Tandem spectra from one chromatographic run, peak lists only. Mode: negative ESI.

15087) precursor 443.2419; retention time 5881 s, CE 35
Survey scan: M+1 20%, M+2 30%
strong (>30%): 285.3188 387.4278 389.0797 397.3350 399.1451 425.3544
medium (5-30%): 131.1084 299.2891 311.3376 339.2678 353.3000 371.1952 381.3344 407.3217

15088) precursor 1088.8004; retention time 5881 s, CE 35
strong (>30%): 1043.5391
medium (5-30%): 586.6309 713.5548 745.9836 758.3994 759.4375 789.6036 832.2769 836.5482 916.2462 1042.5991 1044.2428 1046.3966 1079.9705

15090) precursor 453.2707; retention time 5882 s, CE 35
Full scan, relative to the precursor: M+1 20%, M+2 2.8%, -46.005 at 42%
strong (>30%): 407.3374
weak (<5%): 435.0828

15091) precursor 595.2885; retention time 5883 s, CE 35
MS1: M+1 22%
strong (>30%): 223.1018 241.0710 315.0888 530.9644
medium (5-30%): 279.2103 333.2985 510.9284 527.2579 529.4734 532.5875 551.4584 577.5558 578.4819 593.1025

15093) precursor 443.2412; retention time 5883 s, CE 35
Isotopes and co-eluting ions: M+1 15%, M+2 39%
strong (>30%): 353.2399 387.3686 388.8302 399.4266 407.2932 425.2091
medium (5-30%): 237.2331 259.1516 368.9763 374.0562 376.7572 397.1794 413.3330 415.2742

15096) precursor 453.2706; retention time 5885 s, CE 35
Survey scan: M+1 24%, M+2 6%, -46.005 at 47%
strong (>30%): 407.3694
medium (5-30%): 434.9915

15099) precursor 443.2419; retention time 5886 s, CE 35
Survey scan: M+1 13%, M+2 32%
strong (>30%): 337.3368 353.3444 371.0245 387.3014 399.1612 407.4467 425.2873
medium (5-30%): 211.0530 315.2378 355.2024 369.2042 389.4338 414.3570 415.4842

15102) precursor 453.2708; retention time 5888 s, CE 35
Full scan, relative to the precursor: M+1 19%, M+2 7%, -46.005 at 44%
strong (>30%): 407.4084
weak (<5%): 434.9374

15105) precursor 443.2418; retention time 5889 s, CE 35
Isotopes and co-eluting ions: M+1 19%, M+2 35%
strong (>30%): 353.4100 387.4042 389.3845 399.3409 407.4167 424.9197
medium (5-30%): 219.1256 241.2401 260.0619 293.0598 301.2516 313.3022 397.1884 414.8155

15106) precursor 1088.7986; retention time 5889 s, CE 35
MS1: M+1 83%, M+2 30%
strong (>30%): 1043.5559
medium (5-30%): 629.4288 740.7938 758.2285 759.5437 836.6869 985.3022 1029.9271 1075.9905
weak (<5%): 530.3417 713.6506 835.6299 951.4900 1044.1808

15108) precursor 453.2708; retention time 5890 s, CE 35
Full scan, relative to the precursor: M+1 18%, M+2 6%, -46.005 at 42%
strong (>30%): 407.3400
weak (<5%): 434.7301 435.3467

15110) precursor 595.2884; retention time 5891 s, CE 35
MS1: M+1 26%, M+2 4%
strong (>30%): 222.9988 241.0565 315.1155
medium (5-30%): 333.1263 415.3976 436.4821 527.4448 531.0488 534.7447 549.6047 577.3847 578.5289
weak (<5%): 523.6994 551.3023

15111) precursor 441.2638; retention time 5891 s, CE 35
strong (>30%): 353.2631 387.3497 399.4139 425.4187
medium (5-30%): 244.9015 261.1416 334.9562 337.2865 388.3508 389.4062 397.3122 398.3863 407.3288 424.7204

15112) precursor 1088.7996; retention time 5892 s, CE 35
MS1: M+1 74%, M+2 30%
strong (>30%): 1043.6157
medium (5-30%): 741.4752 758.4456 759.4985 788.7798 789.3831 836.6270
weak (<5%): 529.5784 713.6168 715.6503 790.4697 929.0787 1071.4890 1084.4089

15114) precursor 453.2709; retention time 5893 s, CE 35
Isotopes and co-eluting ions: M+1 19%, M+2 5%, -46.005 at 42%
strong (>30%): 407.3672
weak (<5%): 434.9657

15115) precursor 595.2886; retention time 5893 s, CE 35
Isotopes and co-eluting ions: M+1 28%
strong (>30%): 223.0811 241.0986 315.1428
medium (5-30%): 279.2237 333.0121 436.3959 527.2839 531.2374 541.3063 549.1797 550.0698
weak (<5%): 511.4504 551.4005 576.5371

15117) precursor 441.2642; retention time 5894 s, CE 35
strong (>30%): 371.3119 387.4178 389.4508 407.3317 425.0866
medium (5-30%): 277.2397 337.2484 353.3174 381.3530 397.0965 398.6718 415.1556 425.8055 439.0681

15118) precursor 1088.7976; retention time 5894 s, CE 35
strong (>30%): 1043.1396 1043.8018
medium (5-30%): 669.6157 713.3179 758.5768 759.6847 777.0053 857.7041 1071.2662
weak (<5%): 411.1514 496.2448 715.1503 1007.8234 1046.1420

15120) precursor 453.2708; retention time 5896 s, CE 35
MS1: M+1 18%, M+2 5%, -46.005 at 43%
strong (>30%): 407.4130
weak (<5%): 435.2217

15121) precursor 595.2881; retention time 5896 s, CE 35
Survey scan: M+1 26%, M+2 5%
strong (>30%): 240.9986 279.2867 315.1583
medium (5-30%): 223.0690 333.1143 436.4249 527.2214 531.0573 541.2939 550.7602 551.7696 577.4612 578.4100 579.4619

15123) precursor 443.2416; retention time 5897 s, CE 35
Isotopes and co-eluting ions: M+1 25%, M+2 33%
strong (>30%): 387.3697 399.2193
medium (5-30%): 193.2462 261.2765 275.2455 295.2128 335.4104 337.1068 353.3603 355.3478 371.3398 390.3465 397.0978 425.2086

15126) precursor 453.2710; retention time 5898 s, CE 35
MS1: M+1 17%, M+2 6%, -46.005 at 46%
strong (>30%): 407.3451
weak (<5%): 434.9893

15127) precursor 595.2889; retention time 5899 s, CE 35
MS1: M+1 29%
strong (>30%): 223.0204 241.0229 279.3472 315.0830 577.4603
medium (5-30%): 259.0070 333.1020 437.3797 527.3224 531.2558 541.3068 551.3028 563.3220 578.3884

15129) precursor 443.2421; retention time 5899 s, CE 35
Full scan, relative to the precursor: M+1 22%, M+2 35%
strong (>30%): 387.4212 399.3866 424.7118 425.4114
medium (5-30%): 243.1647 259.1986 273.2050 293.1301 301.2391 375.4026 389.3177 397.3363 407.4341 411.4840

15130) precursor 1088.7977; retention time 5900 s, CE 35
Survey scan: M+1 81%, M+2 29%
strong (>30%): 1043.8883
medium (5-30%): 713.5385 758.4740 759.3985 790.5693 1043.2380 1071.3660 1082.8866
weak (<5%): 331.8000 530.1910 727.6695 1008.9856 1017.5127 1045.7109

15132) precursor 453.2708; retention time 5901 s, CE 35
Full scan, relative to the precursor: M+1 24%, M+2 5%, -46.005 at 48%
strong (>30%): 407.3568
weak (<5%): 435.0229

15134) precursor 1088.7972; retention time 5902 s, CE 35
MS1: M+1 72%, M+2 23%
strong (>30%): 1043.6604
medium (5-30%): 712.5678 713.7212 740.6523 758.6996 759.4776 834.8756 1042.4425 1071.7180 1072.6768
weak (<5%): 423.2475 741.6204 791.0818 847.9480

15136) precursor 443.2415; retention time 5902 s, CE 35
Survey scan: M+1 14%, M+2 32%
strong (>30%): 353.4018 387.3886 389.4385 397.3362 399.4009 407.4007 425.3891
medium (5-30%): 259.1246 293.1511 315.1155 357.3029 388.3585 400.8755 406.7544

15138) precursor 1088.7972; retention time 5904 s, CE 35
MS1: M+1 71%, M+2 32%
strong (>30%): 1042.7535 1043.6882
medium (5-30%): 712.4000 713.5677 758.6206 759.3835 1071.4384
weak (<5%): 727.8200 740.2922 758.0015 789.5629 790.7016 835.5172 964.4900

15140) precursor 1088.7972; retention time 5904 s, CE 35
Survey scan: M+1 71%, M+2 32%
strong (>30%): 759.5744 1044.4391 1045.1274
medium (5-30%): 712.6860 713.6777 714.6664 742.5463 760.6277 790.5327 1042.9299 1072.0796 1075.8219
weak (<5%): 533.6321 872.2379

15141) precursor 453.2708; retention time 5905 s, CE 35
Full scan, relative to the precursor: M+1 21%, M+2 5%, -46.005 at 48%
strong (>30%): 407.4305
weak (<5%): 435.0443

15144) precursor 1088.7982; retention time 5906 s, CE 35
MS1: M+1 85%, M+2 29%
strong (>30%): 758.5474 1042.6803 1043.6414
medium (5-30%): 712.3865 759.5809
weak (<5%): 713.4330 741.4490 789.7869 802.2549 1045.8953

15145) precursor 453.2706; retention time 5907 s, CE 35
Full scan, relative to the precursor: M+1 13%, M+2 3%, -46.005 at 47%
strong (>30%): 407.4314
weak (<5%): 434.9961

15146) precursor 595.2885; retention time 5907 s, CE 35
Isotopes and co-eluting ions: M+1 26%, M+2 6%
strong (>30%): 223.0433 240.9525 315.1464
medium (5-30%): 279.2790 333.1721 342.0565 541.3829 543.5302 549.3962 550.4854 551.2397 576.6125 577.5596
weak (<5%): 579.4907

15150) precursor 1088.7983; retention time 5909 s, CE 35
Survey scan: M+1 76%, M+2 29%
strong (>30%): 759.6758 1042.9468 1043.7454
medium (5-30%): 599.5658 712.4357 740.7158 741.4321 758.3699 787.5992 789.5736
weak (<5%): 491.5212 790.6337 836.9777 889.4177

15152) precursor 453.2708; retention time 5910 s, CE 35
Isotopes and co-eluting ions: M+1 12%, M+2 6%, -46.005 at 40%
strong (>30%): 407.3256
weak (<5%): 435.0413

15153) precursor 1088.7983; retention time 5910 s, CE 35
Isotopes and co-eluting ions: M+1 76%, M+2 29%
strong (>30%): 1044.6252
medium (5-30%): 465.1556 712.5645 713.6865 714.5881 740.6608 758.2599 760.1176 1046.9221
weak (<5%): 501.4900 645.9397 721.1207 746.7152 1025.5483

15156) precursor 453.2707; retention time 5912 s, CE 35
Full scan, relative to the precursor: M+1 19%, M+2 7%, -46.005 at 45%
strong (>30%): 407.3534
weak (<5%): 435.1489

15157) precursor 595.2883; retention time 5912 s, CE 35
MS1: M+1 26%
strong (>30%): 223.0281 241.0020 279.3354 315.1464 577.3098
medium (5-30%): 259.0529 415.1622 507.9599 532.9318 533.6686 541.3060 550.3832 551.1271 579.3542

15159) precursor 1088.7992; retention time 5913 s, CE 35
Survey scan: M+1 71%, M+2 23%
strong (>30%): 1043.6184
medium (5-30%): 712.5126 713.6495 758.8572 759.8420 791.7911 855.6224 1042.3457 1045.4402 1067.2358 1069.0259
weak (<5%): 657.2974 740.3132 835.2164

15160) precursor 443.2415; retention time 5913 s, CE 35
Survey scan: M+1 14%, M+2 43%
strong (>30%): 387.3415 389.3049 397.1898 407.2970 425.2823
medium (5-30%): 313.0688 355.2919 364.7213 369.4065 383.3021 398.9975 399.7239 413.4397 415.3861

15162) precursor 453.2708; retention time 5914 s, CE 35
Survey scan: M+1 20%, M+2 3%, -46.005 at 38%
strong (>30%): 407.3476
weak (<5%): 435.1056

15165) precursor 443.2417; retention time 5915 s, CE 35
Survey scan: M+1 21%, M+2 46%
strong (>30%): 387.3630 389.7072 396.9688 399.3758 407.4087 424.4865 425.3211
medium (5-30%): 154.9453 271.1343 311.0995 371.2654 405.1846 411.1843 415.1927

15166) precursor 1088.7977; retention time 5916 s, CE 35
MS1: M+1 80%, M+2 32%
strong (>30%): 759.3226 1043.5560
medium (5-30%): 712.8331 713.6465 741.6250 818.2009 831.6171 982.0798 1044.1979 1055.2859 1071.2853 1072.4502 1082.8954
weak (<5%): 1054.0908

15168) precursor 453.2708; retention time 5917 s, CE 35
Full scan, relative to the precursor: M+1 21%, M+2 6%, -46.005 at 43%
strong (>30%): 407.3322
weak (<5%): 435.0288

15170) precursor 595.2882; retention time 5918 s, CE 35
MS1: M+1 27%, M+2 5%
strong (>30%): 241.0649 279.3478 315.1826
medium (5-30%): 223.1532 415.1065 527.2227 531.1564 550.6130 551.3549 576.5961 577.4008 579.3815
weak (<5%): 333.1906 541.2789

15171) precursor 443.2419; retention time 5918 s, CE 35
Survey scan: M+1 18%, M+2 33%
strong (>30%): 353.3616 387.3065 389.4089 399.2748 425.3380
medium (5-30%): 179.1454 235.1810 335.2181 337.3827 359.2773 388.3291 397.1515 413.3055 426.5023

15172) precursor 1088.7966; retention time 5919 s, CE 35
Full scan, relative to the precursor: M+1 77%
strong (>30%): 758.7655 1043.7200 1071.7985
medium (5-30%): 544.7888 712.6887 740.4777 759.5887 776.6040 841.9469 917.2655 969.4491 973.6575 1070.1947 1072.9104

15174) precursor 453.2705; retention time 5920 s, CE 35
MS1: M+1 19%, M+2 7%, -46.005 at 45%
strong (>30%): 407.3084
weak (<5%): 435.0679

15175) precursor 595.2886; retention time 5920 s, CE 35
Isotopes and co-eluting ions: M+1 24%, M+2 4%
strong (>30%): 223.0152 241.0439 279.2966 315.1470
medium (5-30%): 333.2581 399.2014 527.5036 531.0386 549.2031 551.4409 567.3867 577.2236 578.3526
weak (<5%): 557.2120

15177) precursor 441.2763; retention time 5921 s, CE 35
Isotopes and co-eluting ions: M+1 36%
strong (>30%): 353.1289 387.3781 389.2361 399.3109 425.0306
medium (5-30%): 164.9970 277.1747 292.9875 336.8257 355.2937 369.2181 371.3716 397.1394 407.3548

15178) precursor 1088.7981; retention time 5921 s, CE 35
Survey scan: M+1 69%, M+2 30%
strong (>30%): 758.4457 759.4918 1043.6200
medium (5-30%): 556.7063 615.7501 713.2271 789.5917 817.7319 1045.2311 1053.8578
weak (<5%): 740.5798 1000.4849 1033.3657 1072.5566

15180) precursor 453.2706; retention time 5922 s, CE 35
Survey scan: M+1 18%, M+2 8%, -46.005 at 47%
strong (>30%): 407.3513
medium (5-30%): 435.1844

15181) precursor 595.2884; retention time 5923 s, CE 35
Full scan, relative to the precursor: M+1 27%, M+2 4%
strong (>30%): 241.0757 279.3430 315.1426
medium (5-30%): 223.0619 333.1121 527.3030 531.1546 541.2726 549.2700 551.2642 562.9030 563.7465 577.4090 578.3060

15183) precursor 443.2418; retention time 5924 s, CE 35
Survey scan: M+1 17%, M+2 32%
strong (>30%): 387.4278 399.4753 407.3635 425.3777
medium (5-30%): 150.8316 277.1411 315.0355 337.2443 353.2397 356.3779 388.3878 396.8557 415.3640 424.4595

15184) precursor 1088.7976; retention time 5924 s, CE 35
strong (>30%): 1043.6317
medium (5-30%): 556.6412 584.5978 713.6130 758.5254 759.4728 999.9360 1009.1205 1074.3284
weak (<5%): 565.8131 741.5703 848.3146 1044.2842 1059.2200

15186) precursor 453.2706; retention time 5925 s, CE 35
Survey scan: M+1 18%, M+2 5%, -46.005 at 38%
strong (>30%): 407.4063
weak (<5%): 435.1228

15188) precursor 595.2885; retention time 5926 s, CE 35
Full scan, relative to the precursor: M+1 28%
strong (>30%): 223.0666 241.0271 279.2743 315.0986
medium (5-30%): 333.1894 527.4160 530.8569 541.1975 549.5548 550.4835 558.9033 576.9348 577.7302 578.5710

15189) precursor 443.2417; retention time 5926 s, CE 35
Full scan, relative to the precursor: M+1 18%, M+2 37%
strong (>30%): 293.0858 353.1556 355.2720 381.2773 383.2750 387.2532 399.2019 407.3573 425.2781
medium (5-30%): 295.3661 371.3318 389.2160 409.3727 424.4692

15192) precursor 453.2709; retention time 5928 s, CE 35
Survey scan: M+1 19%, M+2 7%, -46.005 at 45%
strong (>30%): 407.3749
weak (<5%): 435.0861

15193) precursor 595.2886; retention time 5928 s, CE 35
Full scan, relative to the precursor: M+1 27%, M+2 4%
strong (>30%): 223.0803 241.0817 279.3514 315.1905
medium (5-30%): 333.0637 407.8358 531.1977 549.3255 550.5252 551.4985 577.5606 578.4152 579.7035
weak (<5%): 527.3236

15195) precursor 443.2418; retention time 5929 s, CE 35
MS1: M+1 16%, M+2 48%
strong (>30%): 387.3058 397.2266 407.4475
medium (5-30%): 311.3847 324.2561 327.2689 335.3320 353.3253 374.9653 382.4005 388.4317 389.3774 399.2940 424.7284

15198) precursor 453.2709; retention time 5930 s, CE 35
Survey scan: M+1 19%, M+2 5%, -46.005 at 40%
strong (>30%): 407.3279
weak (<5%): 435.0195

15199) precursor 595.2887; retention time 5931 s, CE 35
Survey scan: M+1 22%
strong (>30%): 223.0851 241.0655 279.3066 315.1136
medium (5-30%): 333.1027 464.1093 523.7673 527.2549 531.1263 549.4059 577.2353 578.2788
weak (<5%): 415.3132 509.7014

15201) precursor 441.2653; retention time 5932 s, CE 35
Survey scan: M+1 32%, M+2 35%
strong (>30%): 353.3563 387.4193 399.2791 407.1309 425.1738
medium (5-30%): 192.9964 337.2810 355.2395 369.4216 385.4306 388.3223 389.3039 397.3020 407.8078

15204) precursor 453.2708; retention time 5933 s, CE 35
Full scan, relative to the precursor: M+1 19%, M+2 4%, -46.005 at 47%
strong (>30%): 407.3097
weak (<5%): 435.0933

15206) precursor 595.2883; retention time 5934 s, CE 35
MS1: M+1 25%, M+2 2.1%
strong (>30%): 241.0338 279.2032 315.0913
medium (5-30%): 223.1091 333.1589 479.4872 533.5607 541.3000 551.5246 576.8450 577.5764
weak (<5%): 505.5854 527.5512 530.7902

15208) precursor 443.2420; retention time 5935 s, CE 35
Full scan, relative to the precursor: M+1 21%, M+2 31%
strong (>30%): 387.3585 389.4656 425.3317
medium (5-30%): 193.2050 233.0963 255.3107 277.2630 381.3570 385.0979 396.9533 397.7955 399.2512 407.4318 413.3178

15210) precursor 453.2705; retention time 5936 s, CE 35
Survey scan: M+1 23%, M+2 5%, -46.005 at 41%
strong (>30%): 407.3275
weak (<5%): 435.0427

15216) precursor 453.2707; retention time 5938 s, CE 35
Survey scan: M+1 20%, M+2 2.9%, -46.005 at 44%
strong (>30%): 407.3339
medium (5-30%): 435.1297

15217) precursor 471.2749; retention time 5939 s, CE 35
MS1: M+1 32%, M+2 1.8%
strong (>30%): 319.2473
medium (5-30%): 426.2381 427.2786 439.3512
weak (<5%): 197.1842 251.1317 399.3667 453.3468

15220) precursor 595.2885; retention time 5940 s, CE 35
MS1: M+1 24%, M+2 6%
strong (>30%): 223.0167 241.1274 315.1758
medium (5-30%): 279.2178 333.0150 527.1726 530.9230 551.2924 577.4861 578.3545 579.5192
weak (<5%): 341.2896 533.3451 541.2004

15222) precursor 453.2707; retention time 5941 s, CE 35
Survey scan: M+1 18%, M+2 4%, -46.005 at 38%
strong (>30%): 407.3230
weak (<5%): 435.0658

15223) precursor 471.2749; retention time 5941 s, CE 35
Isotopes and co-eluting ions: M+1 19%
strong (>30%): 319.1833
medium (5-30%): 426.3161 427.2891
weak (<5%): 197.2255 251.1262 399.3467 439.3153 453.4485

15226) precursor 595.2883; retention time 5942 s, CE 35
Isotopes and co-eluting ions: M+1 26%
strong (>30%): 241.0252 279.2947 315.0668
medium (5-30%): 222.9219 333.0724 549.4271 550.0665 551.1815 576.7717 577.5217 578.4974 579.5328
weak (<5%): 258.9244 423.0342

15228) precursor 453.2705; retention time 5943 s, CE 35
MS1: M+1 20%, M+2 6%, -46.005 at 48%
strong (>30%): 407.3492
weak (<5%): 435.0497

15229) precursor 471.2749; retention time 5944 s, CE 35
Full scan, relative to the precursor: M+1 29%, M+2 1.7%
strong (>30%): 319.2332
medium (5-30%): 426.3256 427.3060
weak (<5%): 197.1303 251.2072 399.3338 439.4834 453.4075

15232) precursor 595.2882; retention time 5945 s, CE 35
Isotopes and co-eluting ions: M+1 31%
strong (>30%): 222.9832 241.0793 279.1951 315.1620 577.2327
medium (5-30%): 333.1957 437.0361 479.5496 531.1411 532.7560 541.3734 550.9039 578.3738 579.4963

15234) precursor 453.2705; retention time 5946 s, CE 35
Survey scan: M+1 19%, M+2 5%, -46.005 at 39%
strong (>30%): 407.3378
weak (<5%): 435.2126

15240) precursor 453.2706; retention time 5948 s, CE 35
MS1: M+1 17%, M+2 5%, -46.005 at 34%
strong (>30%): 407.3464
weak (<5%): 435.1881

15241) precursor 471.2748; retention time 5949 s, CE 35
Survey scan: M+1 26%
strong (>30%): 319.2088
medium (5-30%): 426.2346 427.3102
weak (<5%): 197.1304 251.2242 399.4119 439.3521

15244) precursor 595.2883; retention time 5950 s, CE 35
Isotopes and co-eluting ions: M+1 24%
strong (>30%): 222.9472 241.0392 279.2957 315.1350 577.4261
medium (5-30%): 333.2764 415.2546 521.5569 531.0068 541.2867 551.5976 576.3372 578.6334 579.4194

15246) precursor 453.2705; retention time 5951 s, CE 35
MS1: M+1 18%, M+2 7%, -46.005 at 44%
strong (>30%): 407.3299
weak (<5%): 435.1115

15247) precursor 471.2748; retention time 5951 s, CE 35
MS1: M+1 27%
strong (>30%): 319.2228
medium (5-30%): 426.2110
weak (<5%): 197.1861 251.2037 399.4056 427.2952 439.3968

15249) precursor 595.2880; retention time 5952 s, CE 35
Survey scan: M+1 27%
strong (>30%): 241.1130 315.1819
medium (5-30%): 222.8698 333.0666 507.4506 533.4607 539.2487 551.4769 577.5064 578.4145 579.6161 593.1828
weak (<5%): 339.1434 576.3917

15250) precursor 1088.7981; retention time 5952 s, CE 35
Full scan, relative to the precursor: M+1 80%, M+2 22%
strong (>30%): 1043.6013
medium (5-30%): 617.6501 712.2476 741.8248 758.4745 759.3928 776.1816
weak (<5%): 622.4269 713.9582 789.3967 816.7946 963.8473 1061.4696 1069.2683

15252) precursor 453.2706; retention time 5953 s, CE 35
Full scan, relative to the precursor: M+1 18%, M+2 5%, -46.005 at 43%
strong (>30%): 407.3422
weak (<5%): 435.0431

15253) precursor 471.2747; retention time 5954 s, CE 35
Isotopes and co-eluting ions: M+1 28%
strong (>30%): 319.2384
weak (<5%): 197.2254 251.2062 399.4126 426.2509 427.3617 439.4115

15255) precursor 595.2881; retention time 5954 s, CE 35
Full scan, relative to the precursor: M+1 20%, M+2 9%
strong (>30%): 223.0502 240.9551 315.1423
medium (5-30%): 279.3361 333.1811 532.3412 551.2704 576.9393 577.5975 578.6041 579.5279
weak (<5%): 549.4360 550.5505 563.4190

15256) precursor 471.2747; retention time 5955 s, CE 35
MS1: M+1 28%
strong (>30%): 319.2463
medium (5-30%): 320.2112
weak (<5%): 197.2068 251.0555 399.2625 428.4145 439.4024 453.3716

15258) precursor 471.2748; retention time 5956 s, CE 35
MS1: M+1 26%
strong (>30%): 319.1972
medium (5-30%): 426.3018 427.3527
weak (<5%): 197.1298 251.1383 399.4306 439.3640

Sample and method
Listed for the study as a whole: Petroselinum crispum, blank sample
MS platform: LTQ-FT (Thermo Fisher Scientific)
Run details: treatment: cultivation shelf grown; cultivar: Paramount; organism: Petroselinum crispum; tissue: root
Dataset: LC-MS analysis of parsley
